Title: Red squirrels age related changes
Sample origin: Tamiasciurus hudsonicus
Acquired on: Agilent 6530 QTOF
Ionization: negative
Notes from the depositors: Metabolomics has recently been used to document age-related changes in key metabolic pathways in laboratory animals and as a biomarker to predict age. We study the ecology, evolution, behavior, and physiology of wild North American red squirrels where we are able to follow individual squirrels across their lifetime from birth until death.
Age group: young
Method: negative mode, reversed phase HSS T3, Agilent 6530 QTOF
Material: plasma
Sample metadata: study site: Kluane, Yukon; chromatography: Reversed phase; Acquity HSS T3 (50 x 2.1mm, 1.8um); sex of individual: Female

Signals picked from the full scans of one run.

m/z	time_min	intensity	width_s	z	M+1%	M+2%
401.223	22.44	1.9e3	5	-	-	-
159.946	22.44	1.5e3	23	-	-	-
425.325	22.44	1.5e3	3	-	-	-
646.371	22.44	1.2e3	5	-	-	-
760.282	22.44	1.1e3	4	-	-	-
716.274	22.44	9.1e2	3	-	-	-
682.266	22.44	8.8e2	2	-	-	-
682.393	22.45	3.6e3	4	1	35	-
614.277	22.45	1.3e3	2	-	-	-
469.265	22.45	1.1e3	4	-	-	-
136.991	22.46	2.7e3	4	-	-	-
708.402	22.46	1.3e3	9	-	-	-
215.032	22.46	1.2e3	22	-	-	-
148.932	22.46	8.0e2	10	-	-	-
665.386	22.47	2.5e3	6	-	-	-
688.395	22.47	2.0e3	5	-	-	-
873.533	22.47	1.4e3	8	-	-	-
594.348	22.47	8.6e2	3	-	-	-
686.382	22.48	3.4e3	4	1	40	-
667.397	22.48	2.1e3	3	-	-	-
764.423	22.48	2.1e3	6	1	54	-
303.233	22.48	1.5e3	5	-	-	-
929.533	22.48	1.3e3	15	-	-	-
864.536	22.48	1.3e3	11	-	-	-
910.528	22.48	1.0e3	13	-	-	-
384.258	22.48	9.8e2	9	-	-	-
608.356	22.48	2.1e3	3	-	-	-
796.454	22.48	2.1e3	11	1	49	-
788.430	22.48	1.7e3	10	-	-	-
812.449	22.48	1.7e3	6	-	-	-
852.493	22.48	1.3e3	9	-	-	-
325.186	22.48	9.1e2	14	-	-	-
689.385	22.48	8.9e2	5	-	-	-
387.151	22.48	8.1e2	3	-	-	-
828.472	22.48	7.9e2	3	-	-	-
379.150	22.49	1.8e3	4	-	-	-
718.415	22.49	1.8e3	5	-	-	-
348.099	22.49	1.7e3	3	-	-	-
656.376	22.49	1.6e3	2	-	-	-
870.511	22.49	1.5e3	5	1	70	-
676.376	22.49	1.5e3	5	-	-	-
431.314	22.49	1.4e3	3	-	-	-
820.457	22.49	1.4e3	3	-	-	-
355.072	22.49	1.3e3	3	-	-	-
748.539	22.49	1.1e3	5	-	-	-
798.463	22.49	1.1e3	3	-	-	-
760.433	22.49	9.9e2	3	-	-	-
524.333	22.49	9.6e2	2	-	-	-
700.395	22.49	9.3e2	3	-	-	-
580.364	22.49	9.2e2	2	-	-	-
800.432	22.49	8.3e2	5	-	-	-
559.475	22.50	3.7e3	4	1	45	-
538.331	22.50	3.6e3	2	-	-	-
363.175	22.50	3.4e3	3	-	-	-
477.391	22.50	3.0e3	2	-	-	-
365.105	22.50	2.7e3	4	-	-	-
285.161	22.50	2.6e3	3	-	-	-
414.140	22.50	2.0e3	5	-	-	-
367.101	22.50	1.9e3	4	-	-	-
892.535	22.50	1.9e3	8	-	-	-
596.341	22.50	1.7e3	3	-	-	-
431.174	22.50	1.6e3	2	-	-	-
704.404	22.50	1.6e3	4	-	-	-
870.502	22.50	1.6e3	13	-	-	-
347.113	22.50	1.6e3	3	-	-	-
597.343	22.50	1.3e3	3	-	-	-
342.152	22.50	1.2e3	4	-	-	-
349.240	22.50	9.4e2	11	-	-	-
457.284	22.51	2.6e3	4	1	35	-
710.420	22.51	2.5e3	3	1	44	-
787.269	22.51	1.7e3	5	-	-	-
701.328	22.51	1.4e3	4	-	-	-
739.521	22.51	1.1e3	3	-	-	-
287.157	22.51	1.1e3	3	-	-	-
744.414	22.51	1.1e3	8	-	-	-
774.445	22.51	8.2e2	5	-	-	-
863.556	22.52	3.0e3	63	-	-	-
313.170	22.52	2.3e3	7	-	-	-
691.300	22.52	1.8e3	7	-	-	-
866.501	22.52	1.5e3	7	-	-	-
898.507	22.52	1.1e3	3	-	-	-
658.359	22.52	9.9e2	6	-	-	-
928.511	22.52	9.8e2	7	-	-	-
436.282	22.52	9.8e2	2	-	-	-
113.989	22.52	9.0e2	24	-	-	-
668.382	22.53	2.6e3	3	1	43	73
546.315	22.53	2.4e3	3	1	55	-
341.269	22.53	2.3e3	3	-	-	-
466.295	22.53	1.4e3	3	-	-	-
612.306	22.53	1.4e3	2	-	-	-
728.398	22.53	1.3e3	6	-	-	-
814.448	22.53	1.1e3	5	-	-	-
241.216	22.53	1.1e3	6	-	-	-
705.306	22.53	9.6e2	3	-	-	-
890.530	22.53	2.4e3	6	1	61	-
731.336	22.53	2.3e3	4	-	-	-
136.893	22.53	1.9e3	15	-	-	-
802.438	22.53	1.6e3	8	1	54	-
102.945	22.53	1.5e3	5	-	-	-
806.451	22.53	1.4e3	12	1	61	-
946.526	22.53	1.1e3	16	-	-	-
956.527	22.53	1.0e3	11	-	-	-
275.169	22.54	2.5e3	18	-	-	-
766.445	22.54	2.3e3	12	1	58	-
357.204	22.54	1.9e3	3	-	-	-
850.511	22.54	1.3e3	3	-	-	-
231.933	22.54	1.0e3	5	-	-	-
893.535	22.54	9.1e2	3	-	-	-
445.207	22.54	8.4e2	7	-	-	-
723.418	22.54	8.4e2	3	-	-	-
748.432	22.55	2.1e3	10	1	37	-
812.454	22.55	1.8e3	8	-	-	-
377.441	22.55	1.3e3	4	-	-	-
912.510	22.55	1.2e3	10	-	-	-
938.522	22.55	1.1e3	7	1	64	-
868.511	22.55	1.1e3	5	-	-	-
674.385	22.55	1.1e3	6	-	-	-
878.504	22.55	1.0e3	3	-	-	-
824.461	22.55	1.0e3	7	-	-	-
856.482	22.55	9.6e2	7	-	-	-
944.519	22.55	9.1e2	8	-	-	-
865.522	22.55	8.5e2	14	-	-	-
702.412	22.56	2.7e3	4	1	40	-
778.448	22.56	2.0e3	8	1	53	95
746.425	22.56	1.9e3	7	1	57	-
714.490	22.56	1.8e3	7	-	-	-
582.338	22.56	1.6e3	3	-	-	-
792.450	22.56	1.4e3	12	-	-	-
685.405	22.56	1.4e3	6	-	-	-
840.479	22.56	1.3e3	4	-	-	-
772.433	22.56	1.1e3	6	-	-	-
842.487	22.56	1.0e3	6	-	-	-
830.460	22.56	8.8e2	3	-	-	-
516.322	22.56	8.3e2	3	-	-	-
732.404	22.57	3.0e3	4	1	40	-
790.445	22.57	2.6e3	8	-	-	-
808.455	22.57	2.4e3	9	1	47	-
826.471	22.57	1.9e3	9	-	-	-
134.864	22.57	1.7e3	13	-	-	-
694.401	22.57	1.6e3	4	-	-	-
816.451	22.57	1.6e3	10	-	-	-
756.428	22.57	1.6e3	5	1	43	-
652.378	22.57	1.4e3	5	-	-	-
768.442	22.57	1.3e3	7	-	-	-
818.448	22.57	1.3e3	11	1	55	-
896.498	22.57	1.2e3	8	1	57	-
734.416	22.57	1.2e3	9	-	-	-
800.422	22.57	1.2e3	7	-	-	-
942.526	22.57	9.0e2	12	-	-	-
661.381	22.57	8.5e2	5	-	-	-
931.539	22.57	8.4e2	9	-	-	-
688.399	22.57	8.1e2	5	-	-	-
793.441	22.57	8.0e2	6	-	-	-
730.415	22.58	3.1e3	4	-	-	-
817.281	22.58	2.7e3	7	1	58	24
700.400	22.58	2.5e3	4	-	-	-
427.147	22.58	2.1e3	2	-	-	-
720.433	22.58	2.1e3	2	1	61	-
315.193	22.58	1.8e3	3	-	-	-
798.442	22.58	1.5e3	10	-	-	-
265.217	22.58	1.5e3	3	-	-	-
938.536	22.58	1.3e3	12	1	54	-
786.439	22.58	1.3e3	13	1	58	-
882.517	22.58	1.3e3	9	-	-	-
782.442	22.58	1.3e3	9	1	53	-
754.423	22.58	1.1e3	4	-	-	-
836.480	22.58	1.1e3	10	-	-	-
646.380	22.58	9.0e2	4	-	-	-
919.519	22.58	8.6e2	9	-	-	-
925.539	22.58	7.9e2	8	-	-	-
413.193	22.58	3.6e3	4	1	28	-
396.119	22.58	3.0e3	4	-	-	-
676.415	22.58	3.0e3	2	-	-	-
657.375	22.58	2.7e3	3	1	60	-
415.122	22.58	2.7e3	4	-	-	-
464.154	22.58	2.6e3	4	1	41	-
638.368	22.58	2.4e3	3	1	66	-
313.267	22.58	2.2e3	4	-	-	-
378.147	22.58	2.1e3	3	-	-	-
696.387	22.58	2.0e3	3	-	-	-
379.156	22.58	2.0e3	7	1	38	-
804.457	22.58	1.9e3	5	1	42	-
481.182	22.58	1.7e3	4	-	-	-
834.483	22.58	1.6e3	5	-	-	-
405.091	22.58	1.5e3	3	-	-	-
707.408	22.58	1.4e3	5	-	-	-
398.119	22.58	1.4e3	4	-	-	-
647.351	22.58	1.3e3	3	-	-	-
827.461	22.58	1.0e3	4	-	-	-
964.536	22.58	9.6e2	7	-	-	-
963.536	22.58	9.0e2	4	-	-	-
431.172	22.58	8.6e2	3	-	-	-
928.526	22.58	8.0e2	3	-	-	-
923.533	22.59	1.9e3	14	-	-	-
954.539	22.59	1.8e3	18	-	-	-
800.577	22.59	1.8e3	2	-	-	-
599.324	22.59	1.4e3	12	-	-	-
744.427	22.59	1.3e3	4	-	-	-
916.538	22.59	1.3e3	14	-	-	-
926.534	22.59	9.7e2	7	-	-	-
471.154	22.59	9.5e2	9	-	-	-
441.209	22.60	3.8e3	3	-	-	-
776.438	22.60	1.9e3	9	1	49	-
255.232	22.60	1.7e3	7	-	-	-
736.428	22.60	1.7e3	7	-	-	-
799.429	22.60	7.9e2	5	-	-	-
297.243	22.61	3.7e3	3	-	-	-
872.523	22.61	2.5e3	19	1	56	-
658.385	22.61	2.5e3	2	1	63	-
866.525	22.61	2.3e3	6	1	55	57
620.387	22.61	1.9e3	3	1	50	-
831.502	22.61	1.7e3	28	-	-	-
770.458	22.61	1.7e3	4	-	-	-
810.467	22.61	1.6e3	9	-	-	-
580.361	22.61	1.2e3	2	-	-	-
148.934	22.61	1.1e3	3	-	-	-
840.481	22.61	1.1e3	7	-	-	-
633.376	22.61	9.5e2	5	-	-	-
508.340	22.61	9.1e2	3	-	-	-
480.309	22.62	3.8e3	3	-	-	-
922.532	22.62	3.0e3	17	-	-	-
794.448	22.62	2.7e3	9	1	50	-
878.539	22.62	1.7e3	4	-	-	-
791.444	22.62	1.4e3	8	-	-	-
698.393	22.62	1.2e3	3	-	-	-
824.447	22.62	1.0e3	3	-	-	-
337.157	22.62	1.0e3	3	-	-	-
813.450	22.62	9.6e2	4	-	-	-
477.304	22.62	9.0e2	3	-	-	-
394.287	22.62	8.8e2	10	-	-	-
966.538	22.62	8.4e2	11	-	-	-
634.388	22.63	3.4e3	4	-	-	-
440.152	22.63	2.3e3	5	-	-	-
372.119	22.63	1.8e3	4	-	-	-
587.303	22.63	1.3e3	3	-	-	-
668.409	22.63	1.2e3	6	-	-	-
354.147	22.63	1.2e3	3	-	-	-
944.532	22.63	1.2e3	6	1	67	-
686.395	22.63	1.1e3	8	-	-	-
611.357	22.63	9.4e2	6	-	-	-
608.369	22.63	8.7e2	4	-	-	-
906.531	22.63	3.4e3	13	1	51	-
382.146	22.63	3.4e3	5	-	-	-
401.150	22.63	3.4e3	4	1	26	-
762.429	22.63	1.8e3	8	-	-	-
255.229	22.63	1.7e3	3	-	-	-
864.523	22.63	1.7e3	15	-	-	-
719.426	22.63	1.6e3	9	-	-	-
778.454	22.63	1.4e3	5	-	-	-
784.437	22.63	1.4e3	15	1	60	-
609.362	22.63	1.4e3	3	-	-	-
775.441	22.63	8.9e2	3	-	-	-
949.541	22.63	8.0e2	12	-	-	-
322.187	22.64	2.2e3	4	-	-	-
894.518	22.64	1.4e3	14	-	-	-
102.933	22.64	1.4e3	8	-	-	-
758.418	22.64	1.4e3	8	-	-	-
896.512	22.64	1.3e3	7	1	66	104
842.474	22.64	1.0e3	3	-	-	-
165.893	22.64	8.9e2	8	-	-	-
972.523	22.64	8.5e2	13	-	-	-
933.537	22.64	8.4e2	12	-	-	-
744.438	22.65	2.3e3	5	1	49	67
730.424	22.65	2.1e3	11	-	-	-
930.535	22.65	1.9e3	24	1	57	-
782.470	22.65	1.7e3	4	-	-	-
594.350	22.65	1.5e3	2	-	-	-
956.976	22.65	1.2e3	86	-	-	-
818.471	22.65	1.1e3	3	-	-	-
814.453	22.65	9.7e2	6	-	-	-
165.896	22.65	8.9e2	4	-	-	-
958.531	22.65	8.4e2	10	-	-	-
888.538	22.66	3.2e3	21	1	49	-
682.424	22.66	2.5e3	2	1	45	-
365.245	22.66	1.6e3	3	-	-	-
650.398	22.66	1.6e3	5	1	46	-
909.548	22.66	1.4e3	19	-	-	-
898.528	22.66	1.3e3	5	-	-	-
880.506	22.66	1.2e3	11	1	73	-
878.517	22.66	1.2e3	3	-	-	-
850.513	22.66	1.0e3	4	1	56	-
956.540	22.66	1.0e3	6	-	-	-
918.532	22.66	1.0e3	4	1	63	-
397.232	22.66	1.0e3	9	-	-	-
960.544	22.66	9.3e2	8	-	-	-
943.522	22.66	8.3e2	3	-	-	-
446.211	22.66	7.9e2	5	-	-	-
648.390	22.67	3.1e3	4	1	36	-
892.552	22.67	3.0e3	11	1	48	-
654.394	22.67	2.7e3	2	-	-	-
455.259	22.67	1.7e3	4	-	-	-
710.415	22.67	1.7e3	5	-	-	-
670.396	22.67	1.5e3	5	-	-	-
950.549	22.67	1.5e3	4	-	-	-
856.513	22.67	1.4e3	10	-	-	-
848.503	22.67	1.1e3	4	-	-	-
487.304	22.67	1.1e3	40	-	-	-
884.518	22.67	1.1e3	6	-	-	-
449.318	22.67	1.1e3	5	-	-	-
595.342	22.67	1.0e3	3	-	-	-
445.211	22.67	9.5e2	5	-	-	-
706.419	22.68	3.4e3	8	1	52	-
415.172	22.68	1.0e3	3	-	-	-
937.541	22.68	8.7e2	6	-	-	-
647.508	22.68	3.2e3	3	-	-	-
173.926	22.68	2.9e3	9	-	-	-
597.335	22.68	2.7e3	9	1	40	-
648.381	22.68	2.4e3	5	-	-	-
652.384	22.68	2.3e3	6	-	-	-
742.441	22.68	1.8e3	13	1	47	-
231.931	22.68	1.4e3	23	-	-	-
662.398	22.68	1.3e3	13	-	-	-
654.312	22.69	3.6e3	4	1	51	-
720.437	22.69	2.8e3	12	1	52	-
640.296	22.69	2.7e3	4	-	-	-
638.369	22.69	2.2e3	2	-	-	-
469.269	22.69	1.8e3	8	-	-	-
596.360	22.69	1.6e3	3	-	-	-
708.649	22.69	1.3e3	6	1	49	-
492.360	22.69	1.2e3	13	-	-	-
255.231	22.70	2.0e3	5	-	-	-
855.552	22.70	1.5e3	3	-	-	-
400.202	22.70	1.3e3	5	-	-	-
627.334	22.70	1.3e3	4	-	-	-
624.384	22.70	1.2e3	7	-	-	-
283.265	22.70	1.1e3	9	-	-	-
428.157	22.71	3.5e3	4	-	-	-
389.150	22.71	3.1e3	3	-	-	-
714.501	22.71	2.1e3	14	1	46	-
287.223	22.71	2.0e3	3	-	-	-
548.297	22.71	2.0e3	3	-	-	-
391.146	22.71	1.5e3	2	-	-	-
341.142	22.71	1.2e3	5	-	-	-
566.358	22.71	1.1e3	2	-	-	-
685.567	22.71	9.3e2	2	-	-	-
791.457	22.71	8.9e2	3	-	-	-
766.420	22.72	2.9e3	3	1	43	-
656.371	22.72	1.2e3	3	-	-	-
800.465	22.72	9.5e2	8	-	-	-
988.533	22.72	9.5e2	9	1	83	-
968.560	22.72	7.9e2	5	-	-	-
299.258	22.73	3.3e3	2	-	-	-
804.467	22.73	2.0e3	3	1	51	-
722.440	22.73	1.4e3	2	-	-	-
910.537	22.73	1.3e3	16	1	54	99
952.559	22.73	1.2e3	3	-	-	-
824.476	22.73	9.9e2	6	-	-	-
810.484	22.73	8.8e2	3	-	-	-
734.422	22.73	3.7e3	3	1	51	-
744.429	22.73	3.1e3	4	1	38	-
858.519	22.73	2.6e3	16	-	-	-
403.160	22.73	1.4e3	3	-	-	-
757.455	22.73	1.2e3	3	-	-	-
937.559	22.73	1.1e3	4	-	-	-
926.526	22.73	1.0e3	4	-	-	-
915.545	22.73	8.3e2	9	-	-	-
635.510	22.74	2.8e3	3	-	-	-
748.442	22.74	2.0e3	3	-	-	-
851.543	22.74	1.9e3	10	-	-	-
762.455	22.74	1.4e3	9	-	-	-
731.421	22.74	1.1e3	11	-	-	-
788.475	22.74	1.0e3	10	-	-	-
758.443	22.74	8.6e2	5	-	-	-
711.421	22.75	3.2e3	4	1	57	-
394.183	22.75	2.3e3	5	-	-	-
714.492	22.75	1.9e3	11	-	-	-
673.432	22.75	1.4e3	4	-	-	-
370.248	22.75	1.2e3	5	-	-	-
473.171	22.75	1.2e3	6	-	-	-
747.451	22.75	1.2e3	5	-	-	-
425.167	22.75	1.1e3	4	-	-	-
457.147	22.75	1.1e3	6	-	-	-
454.193	22.75	1.0e3	3	-	-	-
725.436	22.75	7.9e2	4	-	-	-
368.248	22.76	3.4e3	10	-	-	-
945.647	22.76	3.4e3	3	-	-	-
717.434	22.76	3.3e3	3	-	-	-
405.180	22.76	3.3e3	3	-	-	-
658.385	22.76	3.3e3	3	-	-	-
884.681	22.76	3.1e3	2	-	-	-
639.415	22.76	2.6e3	3	-	-	-
746.437	22.76	2.5e3	6	-	-	-
442.159	22.76	2.4e3	4	1	36	-
659.395	22.76	2.4e3	3	1	48	-
877.653	22.76	2.3e3	2	-	-	-
653.369	22.76	2.3e3	3	1	46	-
456.143	22.76	1.9e3	5	-	-	-
676.401	22.76	1.9e3	4	1	63	-
702.415	22.76	1.7e3	9	-	-	-
424.157	22.76	1.7e3	4	-	-	-
581.664	22.76	1.7e3	3	-	-	-
990.676	22.76	1.7e3	3	-	-	-
407.172	22.76	1.5e3	4	-	-	-
153.867	22.76	1.3e3	4	-	-	-
322.179	22.76	1.2e3	8	-	-	-
707.413	22.76	1.2e3	5	-	-	-
375.223	22.76	1.1e3	3	-	-	-
828.605	22.76	1.1e3	2	-	-	-
613.382	22.76	1.0e3	2	-	-	-
881.551	22.76	1.0e3	5	-	-	-
